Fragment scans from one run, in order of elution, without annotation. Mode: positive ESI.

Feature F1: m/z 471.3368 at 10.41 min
471.3312:100 464.2296:6 468.5398:6 305.0571:6 82.9467:5 425.2949:4 404.9685:4 325.8027:3 446.9177:3 173.1186:3 242.2881:3 334.9294:3 468.2998:3 364.9992:3 415.2491:3 469.4497:3 329.1807:2 468.9928:2

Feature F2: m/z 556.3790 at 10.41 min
556.3724:100 515.3150:96 553.3481:87 553.8608:82 554.4294:71 221.1440:62 553.2534:53 553.4364:47 243.2946:46 205.1112:43 241.1019:43 349.2581:41 521.5161:41 206.1295:40 195.1296:38 530.3406:38 553.7620:37 329.1946:35

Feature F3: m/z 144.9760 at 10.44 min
121.9660:100 131.9602:31 123.9448:3 123.9621:2 103.9549:2

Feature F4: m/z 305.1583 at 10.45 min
305.1593:100 303.1355:20 222.9801:8 168.0361:6 253.9942:6 271.1052:5

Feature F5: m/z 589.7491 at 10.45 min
587.5522:100 173.1542:27 245.1946:19 214.1546:17 115.1108:16 239.0578:16 285.0235:16 216.0934:14 99.0774:14 266.2170:14 559.3603:14 115.9606:13 139.0714:13 338.1617:13 533.3085:13 310.3084:12 523.3834:12 587.4367:12

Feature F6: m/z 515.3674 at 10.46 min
459.2870:100 474.9994:91 215.9999:84 259.0524:84 477.3792:78 512.4341:75 330.7945:72 158.9629:59 179.0997:59 259.1862:59 403.2329:59 319.3260:56 351.1808:56 411.2712:56 495.8361:56 495.2966:50 513.3776:50

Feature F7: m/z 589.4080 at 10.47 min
587.5493:100 589.4047:56 185.1324:16 587.4703:13 587.4105:13 302.2175:12 218.1029:12 272.1980:11 309.3244:11 548.0009:10 251.1201:10 365.1960:9 286.1965:9 101.0585:9 358.9634:9 573.0287:9 296.1921:8 81.0311:8

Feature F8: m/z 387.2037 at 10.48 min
387.1983:100 385.2574:27 341.1930:10 283.1544:5 385.2108:5 385.6964:5 251.2027:5 218.9226:4 216.9194:4 153.0370:4 295.1883:4 342.0054:4 357.1927:4 249.0736:3 342.1794:3 262.1662:3

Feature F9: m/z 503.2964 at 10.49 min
457.2877:100 399.2326:89 501.3681:87 241.1024:54 272.2020:49 168.1439:46 500.3665:36 311.2960:33 337.2285:33 168.0770:31 169.0657:31 255.0704:30 375.3250:30 436.9686:30 438.9962:30 491.8264:30 278.1281:28 343.1701:28

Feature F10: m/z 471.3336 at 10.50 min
471.3271:100 469.3087:15 468.3898:9 469.4292:9 431.0203:8 257.8623:6 426.0129:6 250.0803:6 210.1976:6 469.2119:5 410.9859:4 432.9937:4 381.7826:4 303.1324:4 425.2952:4 468.2124:4 184.8903:3 349.2055:3

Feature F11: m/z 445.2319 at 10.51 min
443.3286:100 399.2335:90 443.2332:64 380.0355:33 400.1378:33 163.9665:31 234.1815:29 227.1684:27 275.1244:26 371.2456:26 208.8938:24 117.0909:23 389.1882:22 220.9815:21 355.2416:21 293.1514:20

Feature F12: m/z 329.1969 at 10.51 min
283.1521:100 109.0310:40 219.1011:32 207.1257:30 90.9761:26 134.0916:23 309.2987:23 139.0048:21 154.0747:21 161.0146:19 281.9034:19 327.1996:19 295.0852:18 312.3144:18 213.8734:16 261.1307:16 327.2254:16 181.0843:15

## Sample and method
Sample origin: Homo sapiens
Instrument: maXis
Study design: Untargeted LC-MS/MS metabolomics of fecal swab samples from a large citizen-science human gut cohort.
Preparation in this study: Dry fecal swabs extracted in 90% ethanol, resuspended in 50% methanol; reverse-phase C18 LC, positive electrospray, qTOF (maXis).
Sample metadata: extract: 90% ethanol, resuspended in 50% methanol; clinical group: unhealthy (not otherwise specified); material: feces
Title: AmericanGut3K dataset
Keywords: Fecal
